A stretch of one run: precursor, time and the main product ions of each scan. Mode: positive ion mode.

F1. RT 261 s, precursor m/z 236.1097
[138.1259,0.193], [146.0579,0.040], [159.0630,0.161], [171.8680,0.254], [181.8625,0.026], [189.8783,0.400], [190.0839,0.022], [192.0619,0.031], [194.8835,0.162], [199.8736,0.154], [212.8940,1.000], [218.0774,0.023], [222.8894,0.258], [227.9223,0.053]

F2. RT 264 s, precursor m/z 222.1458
[88.0687,1.000], [162.9835,0.133], [178.1917,0.039], [185.7886,0.027], [192.1382,0.434], [192.7927,0.025], [204.0627,0.140]

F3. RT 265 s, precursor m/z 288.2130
[85.0984,0.109], [106.0980,0.109], [127.1503,0.047], [178.1698,0.024], [227.2245,0.028], [229.1072,1.000], [257.2503,0.024], [270.2301,0.073], [271.2322,0.029]

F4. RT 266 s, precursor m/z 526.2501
[130.0480,0.025], [162.0195,0.151], [179.0458,0.283], [219.1710,1.000], [220.0749,0.021], [233.0557,0.096], [238.0860,0.044], [278.1534,0.075], [294.1497,0.026], [308.0866,0.074]

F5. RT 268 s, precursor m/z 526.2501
[179.0532,0.066], [219.1229,0.066], [308.0283,1.000], [341.1466,0.041], [379.1076,0.123], [397.1556,0.208], [451.1730,0.035], [508.1339,0.052], [509.1066,0.020]

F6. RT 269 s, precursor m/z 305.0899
[180.0534,0.036], [195.0157,0.088], [197.1830,0.025], [199.1897,0.040], [221.0468,0.025], [233.1972,0.045], [245.0597,0.291], [259.2673,0.067], [263.0385,0.035], [269.3127,0.098], [272.9909,1.000], [277.2565,0.037], [287.1036,0.325], [287.9357,0.043]

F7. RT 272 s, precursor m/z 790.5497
[339.2129,0.041], [511.3958,0.043], [591.5474,0.041], [605.6473,1.000], [607.2273,0.041], [726.4510,0.090], [746.1781,0.079], [759.9359,0.067], [762.8757,0.091], [772.7230,0.136], [773.3232,0.049], [774.8152,0.042], [781.9896,0.043], [783.7159,0.039]

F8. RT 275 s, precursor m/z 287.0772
[177.0280,1.000], [187.1509,0.053], [192.9829,0.036], [201.2205,0.042], [208.0203,0.035], [225.0636,0.033], [227.1134,0.102], [227.9897,0.079], [243.0121,0.192], [245.0876,0.034], [258.9042,0.363], [260.0772,0.050], [269.2054,0.739], [270.1655,0.077]

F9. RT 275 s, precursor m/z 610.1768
[149.0428,0.523], [221.0812,0.622], [229.9205,0.182], [239.0915,0.266], [281.0470,0.334], [285.0058,0.946], [299.0578,0.432], [309.9421,0.208], [344.9716,0.160], [355.0650,1.000], [362.9672,0.208], [400.9790,0.272], [416.8842,0.165], [418.9893,0.154]

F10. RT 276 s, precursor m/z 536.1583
[149.0425,0.544], [179.0323,0.129], [221.0808,0.153], [227.9219,0.269], [229.9200,0.158], [267.9636,0.396], [269.9620,0.296], [281.0469,0.828], [299.0572,1.000], [344.9716,0.154], [359.0226,0.166], [415.0305,0.626], [447.8241,0.232], [496.7143,0.288]

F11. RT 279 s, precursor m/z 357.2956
[115.0374,0.032], [227.9221,0.053], [267.9639,0.393], [298.8421,0.055], [316.8537,1.000], [317.8563,0.049], [326.8488,0.230]

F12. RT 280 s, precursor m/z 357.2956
[113.1407,0.063], [115.0636,0.388], [133.0206,0.202], [184.0585,0.034], [227.1480,0.172], [245.0860,1.000], [276.1746,0.058], [283.1289,0.036], [288.1177,0.319], [299.2909,0.065], [313.0727,0.057], [321.1163,0.041], [339.1728,0.314], [340.0666,0.134]

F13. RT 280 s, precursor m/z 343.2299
[116.0692,0.216], [130.0846,0.042], [159.1107,0.029], [197.1257,0.043], [199.1412,0.329], [201.1568,1.000], [240.2289,0.032], [316.8540,0.026], [319.8547,0.020], [320.8502,0.150], [330.8459,0.031], [343.2293,0.554]

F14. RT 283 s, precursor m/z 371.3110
[101.0584,0.484], [105.0323,0.231], [111.0425,1.000], [129.0528,0.669], [179.0880,0.279], [197.0980,0.514], [229.9204,0.383], [231.9182,0.514], [242.9846,0.196], [268.2594,0.192], [312.9427,0.263], [313.9373,0.555], [330.9545,0.222], [331.9482,0.365]

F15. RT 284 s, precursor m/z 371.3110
[110.9856,0.036], [128.9706,0.166], [147.0860,0.159], [197.0266,0.088], [241.1059,0.286], [259.0861,1.000], [268.2484,0.027], [302.1829,0.038], [353.1095,0.188], [354.0621,0.120], [355.0980,0.216]

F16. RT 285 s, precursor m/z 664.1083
[232.1472,0.021], [479.1775,0.043], [517.1503,0.060], [517.9623,0.032], [524.0815,0.573], [542.0663,1.000], [551.4240,0.032], [552.3490,0.020], [607.4995,0.107], [608.5300,0.059], [636.7320,0.040], [646.6083,0.035], [647.3880,0.042]

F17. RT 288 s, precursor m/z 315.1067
[117.1171,0.253], [187.1895,0.180], [207.1511,0.065], [227.1119,0.088], [239.2756,0.149], [241.2427,0.227], [252.9535,0.061], [255.1154,0.189], [269.0675,0.080], [271.0674,0.076], [280.1202,0.079], [283.0945,0.080], [297.1509,1.000], [298.2648,0.141]

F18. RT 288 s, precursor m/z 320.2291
[124.0739,0.030], [127.0848,0.123], [133.0630,0.037], [152.1048,0.128], [179.0674,0.026], [227.9221,0.027], [238.1515,0.043], [250.1514,1.000], [292.1501,0.029], [320.2291,0.266]

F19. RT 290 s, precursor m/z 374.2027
[206.0872,0.024], [228.0798,0.146], [286.1070,0.244], [304.0949,0.780], [316.1384,0.030], [356.1681,1.000], [357.0281,0.155], [358.1200,0.030]

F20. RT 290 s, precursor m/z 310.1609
[100.0744,0.725], [160.0945,0.104], [239.0205,0.069], [249.0166,0.023], [269.9315,0.015], [278.8091,0.026], [310.1606,1.000]

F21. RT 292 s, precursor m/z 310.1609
[100.1022,1.000], [116.0147,0.076], [117.1335,0.148], [118.1158,0.099], [176.1215,0.186], [188.1053,0.128], [219.0635,0.112], [234.1577,0.093], [238.1133,0.114], [251.1661,0.193], [267.0852,0.125], [275.1353,0.079], [292.1926,0.657], [293.1586,0.576]

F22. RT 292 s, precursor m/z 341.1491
[105.0322,0.190], [143.0475,0.029], [147.0784,0.532], [221.0927,0.280], [227.9223,0.196], [229.9203,0.343], [237.9176,0.047], [239.9158,0.110], [278.8098,0.129], [288.8055,0.057], [300.8396,0.042], [317.8570,0.043], [318.8519,1.000], [328.8474,0.212]

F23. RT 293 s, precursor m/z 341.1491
[147.0541,0.435], [203.0880,0.078], [221.0572,1.000], [244.7994,0.069], [281.1821,0.071], [285.1243,0.155], [299.0237,0.070], [300.9052,0.187], [305.1531,0.088], [313.8527,0.096], [323.1683,0.682], [324.1300,0.171], [325.1180,0.075], [341.1490,0.098]

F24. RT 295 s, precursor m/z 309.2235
[100.0744,0.092], [117.0893,1.000], [130.0479,0.068], [175.1305,0.224], [227.9229,0.084], [229.9203,0.097], [239.0197,0.151], [261.0158,0.092], [269.9329,0.222], [273.1418,0.072], [276.8110,0.276], [285.8122,0.236], [286.8069,0.116], [295.8087,0.072]

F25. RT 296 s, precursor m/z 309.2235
[100.0449,0.040], [101.1034,0.069], [117.1077,0.681], [147.0613,0.051], [159.1262,0.035], [175.0422,1.000], [193.1120,0.242], [231.0620,0.046], [233.1166,0.484], [251.1676,0.202], [267.8811,0.075], [273.0785,0.035], [291.1119,0.616], [292.0973,0.098]

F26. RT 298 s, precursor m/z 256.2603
[131.0035,0.083], [159.0190,1.000], [159.9358,0.036], [196.1540,0.026], [210.2458,0.037], [220.1710,0.045], [221.0686,0.020], [224.2723,0.022], [227.8648,0.059], [236.1414,0.040], [238.0811,0.269], [239.1014,0.189]

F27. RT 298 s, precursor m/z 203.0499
[105.0320,0.042], [116.0509,0.020], [138.9908,0.029], [142.1570,0.255], [143.1604,0.063], [150.0382,0.026], [161.9651,0.017], [162.9903,0.032], [171.0895,0.049], [184.2036,0.018], [185.0935,0.041], [185.1298,0.023], [186.0749,0.014], [203.0485,1.000]

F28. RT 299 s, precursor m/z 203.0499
[115.1436,0.091], [142.1178,0.193], [143.0983,0.443], [147.1273,0.351], [150.1486,0.083], [157.0546,0.245], [159.1935,0.229], [161.1497,0.363], [162.0133,0.619], [171.1248,0.312], [175.1187,0.063], [185.0321,1.000], [186.0417,0.487], [200.7979,0.127]

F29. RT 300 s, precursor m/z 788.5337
[183.9906,0.100], [209.1455,0.101], [319.0262,0.057], [329.0449,0.088], [333.3824,0.147], [603.6027,1.000], [604.4045,0.115], [607.2085,0.168], [690.5531,0.068], [716.3834,0.063], [752.4363,0.076], [770.5371,0.174], [772.3246,0.075], [779.2562,0.114]

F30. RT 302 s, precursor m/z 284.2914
[143.0077,0.060], [196.0018,0.064], [202.1790,0.080], [223.1353,0.103], [224.0911,0.068], [225.0654,0.116], [228.0441,0.072], [239.1776,0.158], [240.1356,0.114], [241.2019,0.157], [249.1230,0.142], [252.0857,0.110], [266.2213,1.000], [267.2094,0.663]

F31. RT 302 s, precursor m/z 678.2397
[105.0321,0.726], [182.0237,0.088], [270.0553,0.081], [301.0847,0.386], [310.1212,0.374], [326.1174,0.161], [373.0799,1.000], [400.1841,0.096], [427.1258,0.978], [428.1595,0.205], [457.1132,0.183], [513.1758,0.619], [575.2084,0.097], [603.2025,0.121]

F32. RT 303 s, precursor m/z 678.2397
[372.3089,0.046], [373.1229,0.380], [427.1117,1.000], [493.1825,0.101], [513.1985,0.342], [531.1605,0.354], [549.2572,0.085], [556.2897,0.054], [574.2830,0.392], [603.2941,0.102], [648.0286,0.046], [655.9453,0.062], [660.2991,0.249], [661.4318,0.141]

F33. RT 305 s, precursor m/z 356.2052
[100.1109,0.024], [127.0848,0.020], [227.9220,0.055], [250.1512,0.562], [267.9638,0.414], [274.1280,0.033], [286.1275,0.624], [298.8420,0.060], [316.8536,1.000], [320.2284,0.020], [326.8487,0.234], [356.2048,0.973]

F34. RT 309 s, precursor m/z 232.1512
[89.0696,0.093], [107.0270,1.000], [143.1328,0.040], [170.1275,0.299], [173.0865,0.023], [179.2244,0.027], [190.9736,0.025], [194.9561,0.041], [200.1861,0.024], [205.0624,0.027], [214.1848,0.195], [215.0971,0.117]

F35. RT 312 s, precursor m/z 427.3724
[101.0585,0.491], [106.8815,0.023], [111.0427,1.000], [118.8421,0.027], [129.0529,0.648], [136.0600,0.149], [147.0635,0.060], [177.0305,0.026], [191.0364,0.035], [259.0183,0.089], [269.2069,0.075], [298.0488,0.023], [316.8567,0.035], [318.8521,0.118]

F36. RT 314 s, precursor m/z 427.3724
[111.0266,0.031], [128.9068,0.133], [269.0862,1.000], [287.1507,0.251], [298.0732,0.034], [367.0551,0.022], [409.1182,0.070], [410.0919,0.035]

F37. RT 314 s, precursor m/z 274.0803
[105.0683,0.031], [131.0472,0.033], [131.0837,0.085], [159.0779,0.716], [167.9839,0.030], [168.0041,0.041], [169.9995,1.000], [183.9791,0.067], [196.1087,0.158], [198.0047,0.056], [231.9980,0.030], [251.9216,0.061], [257.0531,0.215], [265.9388,0.035]

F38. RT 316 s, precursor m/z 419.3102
[85.0851,0.096], [127.0607,0.450], [148.9825,0.180], [275.0910,1.000], [293.2050,0.335], [335.0677,0.071], [359.0908,0.139], [359.9992,0.094], [361.0979,0.057], [391.3864,0.094], [392.1213,0.078], [401.1587,0.298], [402.1544,0.122], [410.3546,0.066]

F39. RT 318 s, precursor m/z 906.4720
[341.0504,0.044], [355.0540,0.046], [429.2133,0.142], [497.2210,0.042], [681.7527,0.038], [689.3462,0.098], [707.4951,0.087], [720.3535,0.037], [721.7216,0.047], [725.3864,0.303], [742.4680,0.046], [743.4790,1.000], [875.0212,0.037], [888.5195,0.093]

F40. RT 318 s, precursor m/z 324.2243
[99.0791,0.090], [113.0694,0.412], [130.0957,0.061], [142.0955,1.000], [186.0846,0.544], [193.1306,0.130], [195.1462,0.139], [210.1569,0.404], [212.1726,0.384], [254.1463,0.416], [278.8095,0.389], [288.8054,0.190], [301.8252,0.068], [306.2500,0.121]

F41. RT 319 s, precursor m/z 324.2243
[142.0545,0.041], [186.0609,0.088], [210.0912,0.128], [212.1526,0.585], [254.1029,1.000], [256.1948,0.153], [280.2103,0.078], [306.2237,0.144], [307.1996,0.038]

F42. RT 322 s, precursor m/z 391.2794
[113.0611,0.242], [148.9454,0.779], [166.9524,0.158], [260.9658,0.235], [279.1053,1.000], [373.1447,0.068]

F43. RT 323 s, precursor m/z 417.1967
[288.1330,0.108], [317.1953,0.113], [329.0786,0.116], [332.0974,0.218], [357.1595,0.217], [357.9415,0.125], [359.1476,0.698], [372.1050,0.113], [372.9219,0.234], [385.2747,0.149], [389.8579,0.704], [390.7899,0.269], [399.0525,1.000], [400.2358,0.518]

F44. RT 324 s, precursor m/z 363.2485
[128.0684,0.063], [149.0212,0.463], [217.9942,0.095], [231.9184,0.153], [235.0728,0.099], [236.1036,0.330], [265.9375,0.083], [271.9609,0.262], [304.8334,0.051], [307.0974,0.240], [322.8480,1.000], [332.8425,0.222], [340.9398,0.120], [354.8696,0.061]

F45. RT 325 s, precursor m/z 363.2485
[99.1094,0.259], [149.0594,0.190], [236.1564,0.057], [247.0534,1.000], [265.1511,0.274], [303.0621,0.062], [317.3209,0.082], [319.2050,0.048], [322.9576,0.054], [327.3064,0.049], [331.0927,0.044], [345.1374,0.276], [346.1743,0.136], [355.3114,0.043]

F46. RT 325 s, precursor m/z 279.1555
[95.0845,0.472], [105.0323,0.856], [110.0699,0.519], [117.0683,0.777], [146.0580,0.722], [147.0614,0.824], [149.0212,0.819], [159.0782,0.520], [161.0936,1.000], [173.9889,0.916], [174.9963,0.971], [218.9857,0.504], [255.9091,0.586], [261.2170,0.664]

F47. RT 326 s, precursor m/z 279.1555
[149.0182,0.293], [159.1656,0.064], [167.0916,0.078], [169.2079,0.048], [175.0858,0.064], [205.0197,1.000], [209.1348,0.048], [219.0118,0.059], [233.2238,0.052], [235.0259,0.048], [243.1707,0.240], [251.0902,0.129], [261.1380,0.842], [262.1178,0.133]

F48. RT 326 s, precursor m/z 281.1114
[95.0843,0.017], [104.9911,0.022], [105.0321,0.035], [109.0999,0.011], [135.1145,0.009], [198.0884,0.027], [199.0915,0.009], [211.1414,0.010], [220.1077,0.009], [222.0179,0.016], [257.9688,0.012], [263.1020,0.023], [276.8105,0.028], [281.1109,1.000]

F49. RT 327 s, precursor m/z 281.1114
[151.1926,0.070], [153.1248,0.077], [161.0287,0.079], [165.1327,0.069], [167.0904,0.059], [175.1558,0.043], [179.1490,0.048], [207.0501,0.078], [221.2374,0.085], [235.1446,0.072], [245.1696,0.144], [249.0818,0.188], [263.2613,1.000], [263.9576,0.065]

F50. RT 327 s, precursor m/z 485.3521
[102.0900,0.181], [123.1153,0.011], [184.1668,0.075], [217.0494,0.009], [302.1919,0.086], [316.8553,0.015], [318.8513,0.013], [385.2658,0.015], [394.9087,0.012], [396.9071,0.022], [407.7776,0.012], [444.8953,0.012], [445.7921,0.017], [485.3515,1.000]

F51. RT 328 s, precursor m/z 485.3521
[302.2057,1.000], [338.0506,0.072], [339.0269,0.082], [355.1079,0.054], [356.2101,0.075], [385.2929,0.144], [400.0612,0.065], [424.4338,0.139], [425.3328,0.226], [441.2489,0.063], [458.9078,0.097], [467.3142,0.369], [468.1452,0.157], [476.7953,0.136]

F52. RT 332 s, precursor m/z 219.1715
[91.0530,0.014], [105.0321,0.007], [105.0435,0.007], [135.1152,0.008], [140.9984,0.077], [149.1309,0.007], [159.0482,0.060], [177.0586,0.026], [179.0040,0.027], [191.0826,0.019], [201.0872,0.009], [201.1244,0.009], [203.1398,0.020], [219.1710,1.000]

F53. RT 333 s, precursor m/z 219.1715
[95.0030,0.108], [137.0637,0.087], [145.0694,0.705], [158.1489,0.167], [159.0473,0.464], [163.1202,0.301], [164.9458,0.079], [173.2263,0.184], [176.0057,0.096], [177.1427,0.318], [178.0909,0.448], [190.9837,0.147], [201.1255,1.000], [202.1693,0.086]

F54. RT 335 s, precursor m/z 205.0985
[95.0039,0.038], [108.9429,0.046], [131.0722,0.061], [133.0757,1.000], [134.0523,0.042], [145.0240,0.088], [147.0678,0.061], [149.0627,0.074], [163.0722,0.216], [163.9509,0.115], [173.1008,0.099], [187.0364,0.439], [188.0589,0.638], [203.0737,0.049]

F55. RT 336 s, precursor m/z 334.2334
[116.0087,1.000], [123.0729,0.026], [169.0665,0.034], [171.1030,0.052], [204.1866,0.033], [215.1656,0.026], [219.1455,0.730], [257.0093,0.039], [274.9598,0.025], [290.1334,0.038], [302.0812,0.038], [306.0884,0.088], [316.1454,0.145], [317.1948,0.111]

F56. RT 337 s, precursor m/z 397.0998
[196.8280,0.092], [319.0573,0.103], [337.1120,0.189], [338.0128,0.108], [339.0296,0.143], [351.4366,0.149], [358.9416,0.108], [361.0039,0.136], [365.2374,0.126], [369.2236,0.101], [369.8433,0.297], [378.3103,0.090], [379.1936,1.000], [380.3889,0.152]

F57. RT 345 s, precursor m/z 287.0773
[143.0668,0.057], [161.0090,0.077], [171.1677,0.373], [177.0511,1.000], [213.1311,0.063], [226.2646,0.073], [227.1004,0.108], [227.8593,0.081], [244.2143,0.063], [251.1970,0.083], [252.2320,0.061], [255.0843,0.078], [269.1839,0.794], [270.0808,0.096]

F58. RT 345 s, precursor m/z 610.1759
[149.0426,0.151], [167.0531,0.027], [221.0809,0.253], [225.0392,0.025], [239.0914,0.114], [266.9949,0.041], [281.0469,0.155], [285.0055,0.289], [299.0571,0.162], [344.9716,0.025], [355.0648,1.000], [400.9775,0.095], [415.0304,0.083], [418.9898,0.063]

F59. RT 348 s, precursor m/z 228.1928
[169.0327,0.030], [175.1403,0.302], [193.1110,0.885], [196.1722,0.022], [210.1743,0.181], [211.1622,1.000]

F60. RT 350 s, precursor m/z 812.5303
[208.0175,1.000], [454.0174,0.106], [563.9785,0.196], [572.2034,0.092], [605.6183,0.667], [606.5143,0.098], [627.5237,0.768], [647.9401,0.119], [683.0612,0.223], [714.5929,0.638], [725.5463,0.941], [727.2335,0.122], [776.7539,0.121], [795.3423,0.113]

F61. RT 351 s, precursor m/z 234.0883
[128.0969,0.127], [153.0509,0.142], [160.1176,0.206], [172.1143,0.400], [187.1747,0.178], [188.1150,0.138], [193.0099,0.356], [202.1446,0.720], [203.0314,0.208], [206.1711,0.399], [207.1288,0.330], [216.1677,1.000], [217.0737,0.778], [217.7896,0.122]

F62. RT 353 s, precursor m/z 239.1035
[105.0380,0.542], [133.1438,0.091], [137.1477,0.031], [145.1266,0.030], [151.0927,0.041], [161.1527,0.069], [163.1164,0.031], [175.2013,0.039], [177.1638,0.052], [181.1447,0.023], [193.1967,0.095], [203.1910,0.126], [211.8943,0.035], [221.1024,1.000]

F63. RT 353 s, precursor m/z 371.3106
[101.0584,0.381], [105.0321,0.104], [111.0426,0.968], [129.0530,1.000], [133.0845,0.092], [147.0633,0.205], [195.0331,0.785], [197.0978,0.464], [242.9844,0.093], [268.2597,0.828], [285.0079,0.182], [353.0248,0.105], [355.0643,0.193], [361.9593,0.138]

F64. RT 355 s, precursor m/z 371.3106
[111.1370,0.037], [128.9861,0.234], [146.9960,0.245], [197.1010,0.082], [241.0984,0.236], [259.1444,1.000], [268.2801,0.257], [311.1408,0.036], [313.0912,0.063], [329.1804,0.061], [339.2726,0.027], [353.1458,0.201], [354.1938,0.144], [355.1426,0.288]

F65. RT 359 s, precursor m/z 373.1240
[105.0322,0.023], [111.0423,0.021], [135.0787,0.032], [140.9888,0.016], [187.0939,0.055], [284.2182,0.020], [312.0943,0.073], [329.0985,0.027], [340.0874,0.018], [343.0753,0.052], [355.2610,0.015], [357.0910,0.018], [358.0989,0.105], [373.1227,1.000]

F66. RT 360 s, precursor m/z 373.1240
[179.0582,0.133], [187.2100,0.074], [195.0853,0.076], [223.0898,0.120], [242.1486,0.066], [262.9950,0.140], [285.0968,0.068], [313.1782,0.093], [327.0751,0.093], [337.2833,0.103], [341.1019,0.074], [355.0655,1.000], [356.0832,0.233], [357.0489,0.211]

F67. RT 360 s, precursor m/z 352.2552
[116.0692,0.036], [152.1050,0.024], [168.0743,0.040], [195.1463,0.047], [200.1000,0.391], [206.1622,0.033], [212.0996,0.028], [230.1104,0.037], [250.1514,0.065], [282.1774,1.000], [352.2569,0.164]

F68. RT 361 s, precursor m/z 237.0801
[91.0531,0.045], [105.0321,0.103], [116.9665,1.000], [134.9767,0.126], [152.9870,0.030], [159.0417,0.023], [191.0326,0.024], [191.0826,0.068], [193.0984,0.038], [195.0332,0.867], [209.0928,0.053], [219.0771,0.110], [220.1092,0.024], [227.9220,0.114]

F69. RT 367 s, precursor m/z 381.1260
[173.9785,0.304], [204.9800,0.077], [206.0368,0.091], [265.1119,0.100], [295.2180,0.117], [321.0547,0.410], [323.1820,0.231], [335.2429,0.177], [336.3629,0.202], [337.1279,0.106], [345.1566,0.142], [363.2479,1.000], [364.0016,0.189], [364.8681,0.086]

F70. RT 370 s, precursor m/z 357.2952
[105.0321,0.080], [115.0373,0.053], [209.9113,0.027], [227.9219,0.326], [237.9172,0.073], [267.9638,0.280], [276.8117,0.060], [286.8068,0.034], [298.8425,0.050], [316.8536,1.000], [317.8563,0.050], [326.8488,0.221]

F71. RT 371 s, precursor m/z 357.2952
[113.1450,0.103], [114.9859,0.432], [133.0914,0.130], [226.9756,0.246], [245.1288,1.000], [253.1065,0.035], [287.0787,0.063], [287.9874,0.050], [296.9447,0.086], [299.2167,0.072], [311.2029,0.119], [339.1039,0.818], [340.1653,0.089], [341.1074,0.078]

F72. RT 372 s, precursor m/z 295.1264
[123.1020,0.032], [135.1366,0.030], [175.2023,0.040], [179.1487,0.030], [197.1938,0.048], [221.0294,0.183], [235.0495,0.033], [239.1019,0.068], [249.2411,0.064], [259.2411,0.170], [263.1484,0.047], [267.1731,0.050], [277.1285,1.000], [278.1227,0.078]

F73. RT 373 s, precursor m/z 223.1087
[105.0322,1.000], [145.0629,0.022], [223.1086,0.155]

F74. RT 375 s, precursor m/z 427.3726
[99.1153,0.029], [101.0584,0.553], [111.0426,1.000], [120.9217,0.028], [129.0528,0.671], [136.0597,0.108], [147.0633,0.082], [170.0717,0.023], [253.0175,0.046], [269.2064,0.052], [316.8575,0.023], [318.8521,0.113], [348.0645,0.032], [395.1208,0.059]

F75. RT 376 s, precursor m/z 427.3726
[110.9788,0.034], [128.9622,0.120], [269.1269,1.000], [287.1584,0.229], [298.0460,0.039], [367.1714,0.021], [409.0995,0.091], [410.2102,0.055]

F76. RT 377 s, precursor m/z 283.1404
[137.1787,0.041], [177.0909,0.077], [219.2600,0.038], [225.0317,0.045], [227.2086,0.036], [237.1932,0.079], [241.1441,0.074], [247.1540,0.246], [248.2163,0.042], [250.0775,0.040], [251.1076,0.355], [265.1497,1.000], [266.2845,0.073], [266.9507,0.097]

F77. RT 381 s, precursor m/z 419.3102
[127.0398,0.366], [149.0207,0.060], [265.1976,0.063], [275.0623,1.000], [293.1387,0.255], [357.1023,0.051], [358.3454,0.056], [359.1257,0.072], [360.1084,0.073], [361.0877,0.082], [374.9154,0.142], [391.8362,0.087], [401.2226,0.314], [402.1559,0.148]

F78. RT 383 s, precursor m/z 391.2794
[113.0425,0.305], [148.9382,0.906], [167.0421,0.165], [261.0141,0.262], [279.1234,1.000], [373.2505,0.093], [374.2981,0.028]

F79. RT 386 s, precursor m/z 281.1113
[111.0991,0.026], [171.1987,0.031], [220.1148,0.025], [221.1892,0.064], [222.0461,0.037], [225.0826,0.036], [227.2507,0.029], [235.2416,0.040], [239.1589,0.032], [245.2765,0.143], [249.1557,0.076], [253.0945,0.038], [263.1526,1.000], [264.2535,0.082]

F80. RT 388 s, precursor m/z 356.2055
[127.0849,0.118], [152.1049,0.149], [168.0744,0.055], [204.0505,0.061], [206.1622,0.037], [227.9221,0.023], [238.1517,0.075], [250.1515,0.531], [267.9641,0.151], [286.1278,1.000], [316.8541,0.371], [320.2290,0.025], [326.8492,0.088], [356.2071,0.314]

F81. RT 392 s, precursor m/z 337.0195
[217.1195,0.377], [231.0657,0.128], [239.1223,0.112], [255.0322,0.085], [259.0966,0.300], [277.1241,0.164], [279.1412,0.203], [291.2719,0.155], [293.0838,0.091], [294.9741,0.123], [301.0560,0.122], [305.1767,0.218], [309.1716,0.127], [319.1882,1.000]

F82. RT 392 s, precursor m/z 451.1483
[165.0290,0.138], [320.8504,0.124], [331.1255,0.971], [338.0229,0.146], [339.0244,0.238], [360.8907,0.145], [377.0854,0.347], [387.1873,0.507], [394.0819,0.163], [395.0934,1.000], [410.7800,0.062], [411.7785,0.318], [433.1479,0.425], [451.1548,0.363]

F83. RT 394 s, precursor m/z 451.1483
[387.1516,0.252], [391.0992,0.026], [393.2063,0.027], [394.2366,0.192], [395.1572,1.000], [407.1404,0.030], [409.8459,0.026], [433.1236,0.250], [434.1718,0.021]

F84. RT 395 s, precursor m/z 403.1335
[226.1833,0.107], [283.1632,0.108], [325.0543,0.099], [341.3607,0.089], [343.0812,0.818], [344.9297,0.100], [347.1502,0.100], [357.2842,0.118], [367.2062,0.111], [368.2919,0.099], [371.1430,0.205], [384.2723,0.358], [385.2029,1.000], [386.2761,0.229]

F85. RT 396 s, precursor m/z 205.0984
[118.1099,0.090], [135.1186,0.256], [139.1692,0.112], [145.0943,0.503], [148.0617,0.136], [148.9844,0.328], [161.0312,0.380], [163.1338,0.431], [163.9750,0.211], [170.0416,0.074], [187.1041,1.000], [188.0748,0.441], [202.1539,0.339], [202.9906,0.333]

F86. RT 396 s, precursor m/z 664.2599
[91.0531,0.108], [117.0683,0.558], [136.0599,0.380], [182.0244,0.234], [310.1217,0.189], [358.1203,0.189], [376.1313,1.000], [386.2063,0.167], [413.1474,0.341], [414.1819,0.154], [416.1984,0.927], [428.0302,0.322], [432.1927,0.417], [589.2266,0.204]

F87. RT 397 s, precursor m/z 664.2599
[285.0132,0.205], [376.1636,0.135], [413.1383,0.128], [414.1907,0.069], [416.2076,0.113], [461.1193,0.135], [479.2576,0.634], [517.2633,1.000], [524.0356,0.200], [542.1026,0.312], [589.2176,0.136], [608.4987,0.105], [646.1675,0.097], [647.3609,0.064]

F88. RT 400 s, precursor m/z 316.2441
[85.0226,0.117], [155.1487,0.081], [253.0427,0.032], [257.1358,1.000], [298.1648,0.123], [299.2168,0.102]

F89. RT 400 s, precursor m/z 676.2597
[91.0531,0.117], [129.0683,0.239], [182.0244,0.114], [207.1137,0.343], [285.0501,0.088], [370.1201,0.176], [388.1309,1.000], [398.2058,0.161], [426.1817,0.160], [428.1977,0.898], [444.1925,0.335], [529.2080,0.108], [573.2322,0.098], [601.2269,0.223]

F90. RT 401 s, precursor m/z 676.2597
[181.9989,0.029], [284.9763,0.160], [370.0337,0.037], [371.0018,0.086], [388.2147,0.169], [398.2567,0.026], [428.2231,0.122], [473.1645,0.077], [491.1671,0.882], [529.2167,1.000], [547.3210,0.036], [601.2875,0.174], [658.2830,0.072], [659.4006,0.053]

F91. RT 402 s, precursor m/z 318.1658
[163.0963,0.021], [188.9456,0.026], [215.9749,0.028], [258.2125,0.064], [264.1147,0.021], [272.1135,0.022], [274.0925,0.021], [283.0279,0.044], [287.1675,0.024], [300.0469,0.122], [301.0654,1.000]

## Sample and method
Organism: Homo sapiens
MS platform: LTQ Orbitrap Velos
Material: cultured lung cells, lipid extract
Time: 0 h
Extract: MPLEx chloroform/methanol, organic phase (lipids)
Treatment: mock infection
Strain: Calu-3
Method: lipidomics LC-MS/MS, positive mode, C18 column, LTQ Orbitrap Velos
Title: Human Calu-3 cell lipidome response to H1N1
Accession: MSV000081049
